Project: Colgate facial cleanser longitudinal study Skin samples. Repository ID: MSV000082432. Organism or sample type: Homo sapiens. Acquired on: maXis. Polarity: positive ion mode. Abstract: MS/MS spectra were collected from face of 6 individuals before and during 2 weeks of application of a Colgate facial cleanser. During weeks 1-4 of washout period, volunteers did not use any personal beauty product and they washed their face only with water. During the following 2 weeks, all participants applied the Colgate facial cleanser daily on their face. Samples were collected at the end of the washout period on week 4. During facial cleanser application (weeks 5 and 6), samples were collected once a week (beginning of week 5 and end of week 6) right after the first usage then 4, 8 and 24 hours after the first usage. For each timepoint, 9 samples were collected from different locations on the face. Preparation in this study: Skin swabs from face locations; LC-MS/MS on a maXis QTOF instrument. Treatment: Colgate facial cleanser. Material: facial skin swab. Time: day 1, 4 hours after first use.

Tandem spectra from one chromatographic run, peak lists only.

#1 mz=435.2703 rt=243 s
121.064 [10]
176.059 [8]
179.066 [7]
183.102 [7]
195.064 [9]
219.093 [8]
219.130 [6]
231.119 [6]
239.157 [7]
241.110 [7]
245.138 [8]
246.146 [14]
247.155 [8]
257.089 [6]
267.150 [6]
289.273 [7]
351.235 [7]
401.196 [11]
402.214 [7]
417.250 [7]
433.230 [14]
435.273 [100]

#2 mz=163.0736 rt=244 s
105.032 [34]
131.050 [1]
163.073 [100]

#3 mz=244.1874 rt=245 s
90.057 [5]
95.090 [1]
111.119 [6]
139.119 [6]
163.112 [5]
163.147 [18]
169.082 [8]
179.102 [4]
181.161 [7]
195.142 [5]
200.208 [6]
213.107 [5]
225.106 [5]
226.176 [100]
226.280 [1]
227.131 [5]
227.175 [13]
228.919 [2]

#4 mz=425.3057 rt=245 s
85.069 [19]
95.050 [27]
108.090 [21]
115.074 [31]
117.089 [25]
125.095 [29]
127.079 [18]
165.044 [21]
172.099 [17]
175.131 [100]
176.133 [20]
188.146 [18]
209.081 [21]
233.174 [21]
251.183 [17]
253.160 [19]
265.152 [28]
315.189 [18]
387.163 [18]
398.152 [17]
423.263 [26]
425.302 [80]

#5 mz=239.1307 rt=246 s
81.068 [2]
105.010 [2]
105.033 [20]
117.061 [2]
117.092 [32]
118.089 [2]
123.040 [4]
163.041 [11]
163.076 [100]
164.077 [11]
197.093 [2]
221.152 [2]
223.098 [2]
223.151 [1]
223.173 [2]
239.129 [11]

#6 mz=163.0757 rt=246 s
105.035 [100]
131.042 [21]
131.056 [38]

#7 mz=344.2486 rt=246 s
86.995 [19]
95.042 [22]
96.095 [23]
97.103 [17]
165.119 [17]
181.122 [17]
203.126 [22]
206.156 [19]
215.183 [20]
223.133 [25]
233.188 [21]
240.156 [20]
242.135 [16]
251.176 [25]
251.200 [52]
252.200 [24]
308.224 [45]
309.173 [25]
309.212 [63]
310.241 [22]
326.230 [100]
327.229 [31]

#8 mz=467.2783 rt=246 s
109.102 [28]
121.037 [20]
152.077 [19]
159.125 [20]
167.065 [24]
185.067 [21]
220.114 [18]
233.115 [20]
251.126 [34]
252.130 [33]
261.109 [20]
271.141 [19]
320.180 [18]
354.178 [19]
360.147 [17]
408.235 [18]
431.250 [25]
449.275 [100]
450.262 [28]
465.221 [22]
465.264 [57]
465.306 [21]

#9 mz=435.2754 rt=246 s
97.100 [46]
125.086 [42]
133.107 [50]
141.092 [45]
157.097 [45]
175.108 [94]
177.109 [62]
193.091 [45]
205.091 [51]
215.122 [40]
223.092 [39]
235.061 [43]
235.167 [42]
249.153 [49]
261.117 [44]
347.168 [45]
351.123 [48]
417.265 [76]
418.263 [41]
425.100 [39]
433.220 [76]
433.253 [100]

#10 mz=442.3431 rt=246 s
99.040 [13]
107.083 [9]
115.072 [15]
123.082 [17]
128.116 [12]
161.127 [8]
175.128 [28]
179.114 [9]
197.131 [9]
223.162 [9]
233.173 [24]
234.095 [12]
251.185 [10]
291.204 [12]
297.110 [9]
359.187 [10]
379.985 [10]
405.267 [12]
407.195 [17]
407.242 [13]
425.308 [100]
426.313 [29]

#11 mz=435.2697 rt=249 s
117.091 [4]
125.101 [5]
163.073 [12]
177.054 [10]
177.095 [5]
191.068 [4]
209.079 [6]
210.092 [5]
239.127 [8]
253.183 [5]
257.158 [5]
260.169 [5]
287.164 [5]
291.195 [5]
333.167 [4]
337.232 [4]
370.142 [5]
417.216 [4]
418.257 [5]
433.262 [21]
433.309 [5]
435.273 [100]

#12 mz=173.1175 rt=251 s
108.059 [18]
109.098 [42]
125.095 [20]
149.933 [17]
155.107 [63]
173.119 [100]

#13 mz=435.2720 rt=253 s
98.108 [5]
119.088 [6]
134.091 [3]
141.053 [3]
156.080 [3]
177.057 [5]
191.067 [5]
193.140 [4]
195.149 [4]
208.101 [4]
209.082 [4]
226.080 [4]
226.129 [3]
267.120 [4]
292.195 [3]
311.138 [3]
313.209 [3]
417.257 [14]
418.224 [5]
418.263 [5]
433.245 [13]
435.272 [100]

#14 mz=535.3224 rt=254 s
89.063 [18]
109.108 [18]
121.072 [20]
189.067 [16]
207.148 [18]
208.106 [16]
233.116 [25]
245.112 [20]
275.189 [16]
316.182 [19]
327.116 [20]
333.158 [19]
373.199 [16]
419.231 [17]
419.260 [21]
479.294 [19]
498.296 [18]
509.181 [16]
518.320 [23]
533.257 [29]
533.313 [28]
535.320 [100]

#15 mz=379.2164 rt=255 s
109.103 [23]
121.038 [19]
121.065 [19]
125.096 [18]
141.128 [17]
153.094 [25]
161.123 [21]
189.056 [24]
224.159 [17]
231.179 [21]
232.208 [20]
233.186 [21]
259.172 [23]
308.217 [19]
317.314 [18]
321.075 [20]
326.231 [17]
361.204 [20]
361.230 [31]
377.199 [17]
377.228 [30]
379.214 [100]

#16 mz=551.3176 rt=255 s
81.069 [19]
103.057 [33]
123.041 [24]
133.087 [33]
133.971 [24]
153.090 [19]
177.110 [39]
183.105 [20]
184.073 [100]
191.141 [17]
209.107 [26]
219.128 [20]
249.079 [19]
249.151 [26]
301.166 [17]
309.166 [18]
321.163 [19]
334.221 [18]
351.180 [18]
475.275 [20]
549.308 [62]
551.314 [100]

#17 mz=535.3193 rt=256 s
167.071 [14]
176.118 [10]
184.078 [9]
215.081 [10]
224.135 [10]
251.137 [10]
257.155 [10]
265.139 [11]
269.084 [9]
276.168 [11]
321.211 [10]
337.221 [13]
339.228 [13]
377.114 [10]
419.243 [14]
434.209 [9]
447.252 [10]
477.276 [9]
497.295 [13]
517.304 [10]
533.306 [45]
535.324 [100]

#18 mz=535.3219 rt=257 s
102.070 [8]
125.098 [9]
139.073 [7]
179.044 [8]
184.083 [8]
193.104 [6]
223.134 [9]
265.145 [11]
289.179 [8]
293.167 [8]
301.098 [7]
319.149 [7]
319.188 [10]
343.228 [7]
419.255 [10]
435.291 [7]
437.254 [7]
477.295 [8]
501.285 [7]
517.326 [13]
533.298 [29]
535.321 [100]

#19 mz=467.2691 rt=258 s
102.068 [45]
127.078 [44]
143.110 [56]
162.065 [36]
177.092 [40]
187.154 [35]
189.119 [34]
195.082 [39]
211.136 [59]
239.085 [34]
249.155 [41]
252.169 [60]
257.130 [34]
308.278 [41]
339.230 [36]
365.189 [39]
365.266 [36]
371.202 [37]
431.278 [44]
449.283 [44]
465.224 [52]
465.257 [100]

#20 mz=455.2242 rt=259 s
95.088 [7]
110.073 [10]
169.117 [8]
174.076 [9]
177.129 [8]
197.106 [8]
201.165 [8]
211.091 [17]
217.114 [8]
231.074 [8]
233.158 [8]
234.148 [8]
239.125 [100]
242.079 [7]
245.143 [9]
271.154 [11]
353.220 [8]
395.295 [7]
419.279 [7]
453.208 [12]
453.268 [10]
455.230 [79]

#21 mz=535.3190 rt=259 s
135.083 [15]
137.058 [9]
153.057 [7]
183.114 [7]
208.156 [8]
238.154 [8]
249.118 [9]
293.169 [7]
335.187 [8]
356.352 [8]
363.171 [9]
367.111 [7]
375.376 [8]
385.239 [7]
393.271 [7]
417.225 [9]
461.254 [7]
479.248 [8]
483.322 [7]
533.279 [15]
533.309 [21]
535.322 [100]

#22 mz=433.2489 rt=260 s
97.065 [14]
171.102 [39]
209.118 [13]
227.125 [29]
228.132 [35]
235.170 [15]
245.141 [100]
246.141 [34]
247.102 [16]
254.152 [15]
269.203 [13]
297.175 [22]
298.089 [17]
347.222 [13]
359.186 [14]
373.216 [19]
397.225 [31]
399.262 [21]
415.231 [61]
416.235 [29]
417.257 [14]
431.242 [18]

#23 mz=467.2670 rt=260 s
121.035 [9]
139.052 [18]
151.032 [8]
157.127 [10]
183.101 [11]
185.110 [13]
229.136 [8]
251.212 [8]
261.191 [8]
277.183 [9]
309.152 [11]
325.177 [8]
349.164 [8]
370.700 [10]
387.170 [9]
389.192 [8]
433.248 [8]
450.273 [10]
465.202 [18]
465.243 [21]
465.270 [31]
467.269 [100]

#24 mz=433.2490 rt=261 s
107.087 [22]
121.066 [17]
125.096 [30]
166.091 [18]
168.132 [20]
171.099 [34]
227.124 [47]
233.078 [23]
233.152 [24]
237.106 [19]
245.135 [35]
250.133 [18]
317.180 [38]
323.175 [19]
380.263 [20]
389.270 [19]
396.282 [18]
397.228 [24]
415.224 [50]
417.256 [21]
431.254 [50]
433.253 [100]

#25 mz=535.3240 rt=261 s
133.087 [77]
159.076 [41]
182.080 [55]
256.103 [37]
263.166 [41]
267.166 [60]
277.164 [44]
283.138 [47]
295.113 [50]
316.188 [40]
322.143 [45]
327.221 [43]
335.180 [72]
348.243 [41]
395.203 [44]
419.223 [39]
455.153 [38]
475.271 [43]
478.293 [60]
497.293 [44]
519.329 [40]
533.294 [100]

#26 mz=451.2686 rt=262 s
96.092 [14]
97.068 [14]
107.089 [14]
121.044 [17]
139.054 [14]
157.123 [18]
158.082 [20]
161.062 [15]
165.090 [16]
183.114 [15]
191.109 [21]
207.139 [27]
208.115 [15]
219.120 [14]
251.117 [22]
259.180 [20]
305.204 [18]
391.250 [16]
415.234 [16]
448.264 [14]
449.250 [100]
451.269 [85]

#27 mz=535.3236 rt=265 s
101.065 [12]
123.088 [10]
124.053 [12]
133.088 [13]
158.059 [11]
175.072 [15]
177.057 [14]
182.065 [10]
183.095 [10]
204.092 [14]
261.143 [10]
278.099 [11]
309.172 [19]
311.215 [12]
317.172 [11]
335.188 [14]
401.219 [12]
419.237 [13]
517.311 [21]
519.332 [13]
533.307 [63]
535.319 [100]

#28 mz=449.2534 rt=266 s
121.102 [11]
137.094 [9]
155.114 [9]
159.125 [12]
174.022 [10]
187.136 [11]
199.150 [14]
204.119 [9]
205.124 [11]
209.135 [11]
216.141 [9]
254.104 [14]
309.158 [9]
351.223 [11]
362.322 [11]
413.207 [11]
419.246 [11]
431.243 [10]
447.149 [9]
447.236 [24]
447.259 [21]
449.251 [100]

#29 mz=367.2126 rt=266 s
120.086 [28]
139.075 [23]
165.125 [27]
177.082 [22]
195.105 [24]
203.143 [22]
221.083 [33]
233.104 [28]
273.178 [29]
273.198 [26]
277.211 [29]
292.071 [41]
292.113 [31]
292.159 [27]
312.143 [26]
331.234 [25]
333.232 [32]
349.197 [25]
349.244 [23]
365.133 [44]
365.173 [100]
365.220 [82]

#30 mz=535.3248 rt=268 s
157.123 [15]
165.087 [16]
168.107 [13]
177.108 [13]
179.037 [14]
184.070 [18]
214.163 [13]
221.152 [14]
233.058 [13]
249.144 [16]
250.110 [13]
276.153 [15]
291.155 [16]
299.133 [13]
314.133 [14]
375.242 [15]
425.296 [14]
498.260 [14]
532.269 [19]
533.274 [34]
533.310 [68]
535.328 [100]

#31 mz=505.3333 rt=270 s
133.097 [10]
165.097 [13]
169.124 [9]
192.127 [9]
208.126 [11]
215.110 [10]
235.166 [10]
245.130 [18]
248.212 [10]
294.212 [11]
307.169 [11]
309.192 [10]
313.201 [12]
333.169 [11]
363.191 [11]
412.224 [12]
467.307 [13]
471.348 [12]
486.362 [14]
487.334 [20]
503.289 [33]
505.340 [100]

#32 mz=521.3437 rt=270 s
121.104 [11]
169.087 [11]
173.115 [10]
177.131 [10]
227.171 [11]
239.136 [18]
253.187 [16]
275.143 [10]
294.161 [10]
309.169 [15]
372.297 [12]
379.048 [11]
387.193 [12]
403.188 [9]
469.348 [10]
475.276 [13]
483.310 [17]
503.328 [24]
519.238 [13]
519.299 [29]
519.322 [34]
521.348 [100]

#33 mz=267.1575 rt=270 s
95.052 [100]
97.065 [68]
133.100 [68]
139.109 [55]
149.133 [73]
151.108 [39]
184.115 [62]
207.100 [67]
208.070 [51]
209.157 [68]
213.062 [20]
213.143 [29]
222.181 [51]
233.227 [42]
247.133 [54]
249.144 [46]
249.182 [23]
250.114 [51]
250.154 [37]
251.240 [61]

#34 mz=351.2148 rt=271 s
95.088 [6]
121.040 [6]
127.109 [7]
167.070 [7]
174.126 [6]
184.073 [5]
189.087 [5]
199.115 [7]
203.143 [7]
209.085 [8]
216.156 [6]
241.158 [4]
253.149 [6]
268.181 [5]
271.202 [5]
285.189 [6]
291.155 [6]
315.184 [6]
333.215 [10]
349.129 [5]
349.202 [15]
351.217 [100]

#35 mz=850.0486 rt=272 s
81.036 [8]
149.948 [7]
167.081 [7]
184.080 [8]
245.936 [7]
254.973 [7]
339.233 [7]
344.189 [7]
421.282 [8]
423.328 [7]
431.943 [8]
473.252 [8]
494.951 [8]
504.245 [7]
524.951 [7]
544.968 [9]
635.282 [9]
675.971 [13]
808.007 [100]
809.002 [26]
847.472 [8]
850.046 [39]

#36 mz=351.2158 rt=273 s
95.084 [52]
107.051 [60]
112.080 [50]
119.089 [46]
160.084 [52]
187.153 [43]
197.159 [39]
209.113 [38]
209.157 [39]
224.066 [39]
264.210 [40]
268.137 [36]
268.186 [40]
291.239 [42]
305.173 [61]
314.102 [51]
315.130 [39]
317.221 [41]
322.344 [36]
333.242 [51]
349.200 [100]
349.233 [45]

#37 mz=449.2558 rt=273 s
83.086 [9]
109.105 [9]
161.098 [9]
171.101 [14]
188.068 [9]
193.120 [10]
207.096 [10]
207.176 [9]
235.093 [8]
265.090 [8]
307.143 [10]
323.131 [10]
377.225 [12]
401.104 [9]
410.233 [9]
414.222 [9]
430.498 [9]
431.238 [14]
433.272 [14]
447.234 [14]
447.266 [22]
449.255 [100]

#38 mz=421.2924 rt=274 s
129.090 [8]
151.069 [8]
165.090 [7]
167.075 [11]
171.135 [9]
191.146 [14]
205.160 [7]
207.079 [8]
221.119 [15]
229.150 [8]
240.231 [81]
241.117 [9]
241.232 [8]
308.236 [7]
368.251 [8]
384.287 [9]
387.177 [9]
403.248 [19]
404.272 [8]
405.176 [9]
419.275 [25]
421.291 [100]

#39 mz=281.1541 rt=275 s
105.068 [12]
133.066 [64]
141.094 [13]
149.028 [18]
162.135 [17]
176.111 [14]
181.084 [14]
187.113 [24]
199.069 [12]
199.164 [11]
208.089 [12]
211.076 [49]
213.097 [21]
218.073 [15]
219.216 [14]
220.109 [14]
239.105 [15]
244.202 [16]
245.153 [15]
258.978 [13]
263.243 [12]
281.156 [100]

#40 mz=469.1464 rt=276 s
93.070 [7]
95.087 [6]
125.099 [7]
173.137 [6]
187.047 [6]
187.149 [6]
195.131 [5]
207.066 [5]
207.148 [5]
209.120 [7]
271.171 [5]
277.069 [6]
285.214 [6]
305.221 [5]
316.223 [6]
351.203 [6]
371.233 [5]
381.298 [7]
435.283 [6]
466.332 [7]
467.270 [29]
469.146 [100]

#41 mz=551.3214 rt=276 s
97.067 [9]
103.075 [8]
138.058 [9]
152.079 [8]
157.101 [11]
167.069 [10]
190.130 [11]
205.090 [10]
211.081 [9]
245.048 [10]
247.164 [9]
251.128 [9]
302.268 [13]
335.185 [11]
365.209 [9]
462.280 [9]
530.317 [10]
548.312 [9]
549.274 [17]
549.304 [40]
549.364 [39]
551.320 [100]

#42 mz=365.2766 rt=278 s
123.120 [7]
126.052 [10]
127.076 [6]
149.107 [6]
157.080 [6]
159.118 [10]
167.075 [7]
169.087 [12]
193.117 [7]
199.097 [8]
204.139 [6]
211.109 [8]
240.226 [19]
262.215 [7]
270.219 [10]
307.247 [8]
307.272 [12]
347.230 [9]
347.262 [7]
356.703 [8]
363.282 [6]
365.281 [100]

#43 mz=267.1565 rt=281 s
148.123 [19]
151.143 [12]
167.105 [16]
173.082 [11]
179.104 [5]
184.132 [8]
192.137 [12]
203.108 [10]
205.128 [14]
222.123 [16]
223.123 [14]
231.124 [10]
233.153 [5]
240.228 [8]
249.146 [25]
251.241 [11]
267.155 [100]

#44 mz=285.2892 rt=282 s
83.052 [2]
93.076 [2]
109.092 [5]
115.037 [2]
123.112 [1]
128.114 [2]
177.117 [1]
183.173 [2]
188.132 [2]
202.162 [2]
217.124 [1]
225.243 [2]
240.106 [1]
240.236 [100]
241.241 [15]
242.256 [2]
243.238 [2]
245.084 [3]
263.021 [2]
265.030 [2]
268.198 [1]
283.222 [2]

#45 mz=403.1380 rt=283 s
162.009 [10]
162.068 [9]
165.078 [12]
184.085 [8]
191.068 [8]
205.099 [8]
209.071 [7]
211.044 [7]
215.146 [9]
262.099 [8]
313.008 [9]
333.112 [7]
345.101 [9]
358.060 [10]
373.015 [12]
373.095 [57]
374.094 [13]
374.142 [8]
379.724 [7]
385.220 [14]
388.129 [9]
403.132 [100]

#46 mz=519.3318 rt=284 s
109.113 [66]
115.051 [67]
167.106 [48]
221.097 [85]
239.140 [60]
249.134 [58]
251.202 [59]
258.241 [63]
265.131 [50]
307.148 [61]
318.121 [49]
331.180 [55]
332.246 [54]
333.186 [61]
335.201 [100]
341.181 [55]
363.188 [53]
419.763 [72]
461.322 [57]
516.322 [49]
517.266 [94]
517.352 [93]

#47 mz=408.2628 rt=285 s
93.074 [42]
105.062 [100]
118.089 [53]
121.041 [51]
121.071 [49]
123.084 [55]
135.120 [48]
147.084 [45]
155.151 [43]
163.099 [45]
227.147 [50]
249.168 [53]
257.043 [67]
271.158 [44]
283.195 [45]
354.277 [41]
370.185 [71]
373.187 [45]
389.247 [47]
391.224 [55]
391.252 [58]
391.293 [50]

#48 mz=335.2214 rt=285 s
83.089 [33]
130.061 [44]
137.056 [46]
149.042 [44]
165.089 [50]
167.099 [46]
199.099 [56]
223.074 [33]
223.133 [38]
223.212 [40]
239.061 [35]
242.223 [36]
254.160 [42]
260.213 [46]
275.097 [50]
295.136 [100]
298.214 [42]
306.204 [34]
317.217 [48]
318.215 [34]
319.291 [32]
333.170 [33]

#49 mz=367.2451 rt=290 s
97.064 [5]
127.075 [4]
139.112 [5]
173.126 [4]
183.022 [3]
207.096 [3]
221.122 [5]
222.125 [5]
235.105 [4]
239.122 [5]
251.031 [4]
285.183 [3]
287.106 [4]
313.211 [4]
329.240 [3]
331.208 [3]
349.207 [3]
349.258 [3]
365.132 [17]
365.191 [15]
365.221 [11]
367.241 [100]

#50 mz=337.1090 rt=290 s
99.010 [16]
101.019 [22]
110.078 [21]
119.083 [32]
131.076 [20]
147.119 [24]
151.081 [25]
167.125 [21]
173.135 [20]
180.988 [18]
182.886 [22]
187.105 [19]
197.137 [18]
198.991 [32]
215.129 [24]
238.166 [16]
249.101 [16]
255.169 [19]
318.298 [23]
321.181 [18]
335.169 [33]
335.217 [100]

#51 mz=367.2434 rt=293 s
88.116 [11]
97.066 [11]
151.108 [8]
151.119 [10]
169.090 [8]
170.115 [10]
171.132 [20]
176.070 [10]
179.185 [8]
180.101 [8]
208.169 [8]
237.115 [12]
259.090 [8]
264.237 [17]
271.070 [11]
305.216 [10]
306.206 [8]
333.247 [16]
365.124 [14]
365.188 [16]
365.224 [17]
367.243 [100]

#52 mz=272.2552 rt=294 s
104.076 [18]
105.074 [2]
117.053 [7]
155.104 [13]
187.153 [6]
191.177 [9]
207.182 [6]
213.117 [8]
231.082 [11]
236.156 [14]
237.168 [5]
238.055 [12]
253.186 [14]
254.257 [9]
255.126 [5]
255.193 [9]
255.249 [8]
272.254 [100]

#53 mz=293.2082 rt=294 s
161.095 [16]
167.147 [25]
169.123 [17]
175.147 [18]
177.160 [17]
189.108 [13]
195.111 [18]
209.111 [16]
211.102 [16]
223.134 [16]
230.030 [15]
237.093 [33]
241.186 [19]
257.178 [12]
265.011 [14]
273.138 [30]
273.199 [18]
275.191 [56]
277.165 [16]
277.215 [25]
291.183 [36]
293.206 [100]

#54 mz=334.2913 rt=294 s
94.071 [25]
95.084 [30]
125.091 [25]
129.096 [37]
137.056 [29]
149.057 [44]
161.133 [36]
163.108 [25]
171.136 [37]
182.074 [39]
213.034 [22]
219.169 [26]
234.123 [24]
254.252 [23]
265.013 [30]
277.215 [22]
298.249 [23]
316.287 [31]
319.169 [23]
329.058 [23]
332.190 [32]
334.296 [100]

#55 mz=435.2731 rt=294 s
175.149 [17]
183.099 [17]
185.132 [24]
233.153 [18]
237.150 [18]
259.047 [17]
263.142 [14]
264.078 [16]
278.142 [18]
293.072 [17]
301.157 [14]
345.058 [16]
367.174 [14]
373.183 [15]
379.205 [16]
403.089 [23]
405.076 [17]
417.259 [18]
418.124 [17]
433.139 [35]
433.253 [100]
435.273 [93]

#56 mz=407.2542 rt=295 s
95.089 [24]
96.090 [20]
121.041 [30]
151.067 [26]
169.118 [29]
211.159 [24]
223.105 [18]
231.117 [20]
241.150 [20]
243.148 [19]
246.160 [25]
251.099 [24]
261.151 [18]
288.201 [22]
314.208 [18]
389.023 [21]
389.215 [55]
389.245 [100]
390.233 [19]
390.258 [21]
391.209 [37]
405.227 [28]

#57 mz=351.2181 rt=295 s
151.109 [48]
168.075 [30]
171.108 [30]
171.134 [33]
178.082 [30]
183.096 [29]
195.134 [38]
208.059 [26]
216.138 [32]
259.184 [26]
263.157 [29]
277.218 [36]
287.168 [33]
287.977 [31]
289.213 [26]
292.165 [36]
306.083 [50]
317.181 [28]
321.194 [27]
330.007 [34]
349.195 [100]
349.251 [49]

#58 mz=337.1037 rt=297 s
109.065 [10]
110.103 [9]
139.051 [10]
141.127 [13]
147.091 [11]
165.095 [8]
173.124 [9]
189.108 [9]
189.136 [11]
209.191 [10]
217.119 [8]
231.130 [7]
259.170 [9]
277.204 [7]
291.241 [9]
294.107 [8]
297.171 [11]
299.204 [8]
318.257 [8]
335.206 [23]
335.229 [43]
337.108 [100]

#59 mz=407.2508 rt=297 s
99.046 [33]
161.096 [36]
169.127 [39]
171.132 [100]
178.104 [44]
187.136 [40]
203.120 [33]
209.152 [37]
213.056 [50]
223.171 [37]
237.102 [35]
237.187 [45]
268.153 [34]
275.186 [34]
295.197 [34]
295.231 [37]
331.234 [41]
369.102 [36]
388.243 [43]
389.239 [51]
390.261 [52]
405.261 [74]

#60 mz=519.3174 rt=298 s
123.044 [2]
155.104 [3]
171.136 [2]
172.141 [3]
175.072 [2]
189.135 [3]
249.146 [3]
257.042 [2]
267.152 [2]
272.267 [2]
279.156 [2]
292.156 [2]
293.127 [2]
347.258 [2]
362.203 [2]
403.223 [4]
423.293 [2]
443.186 [2]
503.345 [3]
516.366 [2]
517.312 [7]
519.313 [100]

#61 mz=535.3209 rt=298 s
93.069 [12]
99.048 [11]
125.053 [10]
133.097 [22]
141.091 [10]
143.105 [11]
195.142 [10]
219.098 [9]
234.168 [12]
239.137 [13]
279.125 [9]
293.144 [13]
320.166 [10]
343.275 [9]
352.122 [11]
429.260 [12]
460.241 [12]
515.287 [16]
519.321 [11]
533.308 [100]
533.352 [13]
533.391 [25]

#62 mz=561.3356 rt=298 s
99.048 [20]
143.109 [22]
171.138 [46]
172.148 [37]
182.117 [23]
195.143 [31]
199.171 [19]
254.257 [30]
294.186 [23]
317.144 [29]
319.215 [21]
333.207 [27]
402.238 [22]
513.288 [20]
525.256 [20]
527.322 [28]
541.374 [20]
558.393 [22]
559.279 [21]
559.319 [32]
559.383 [47]
561.343 [100]

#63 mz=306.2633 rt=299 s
120.055 [22]
139.071 [20]
147.112 [7]
154.117 [15]
167.139 [12]
173.121 [17]
190.121 [19]
191.108 [23]
197.885 [9]
229.192 [21]
231.169 [8]
253.074 [10]
254.166 [9]
255.143 [7]
269.193 [24]
287.203 [100]
288.217 [25]
289.182 [15]
289.252 [12]
297.096 [14]
304.187 [7]
306.263 [15]
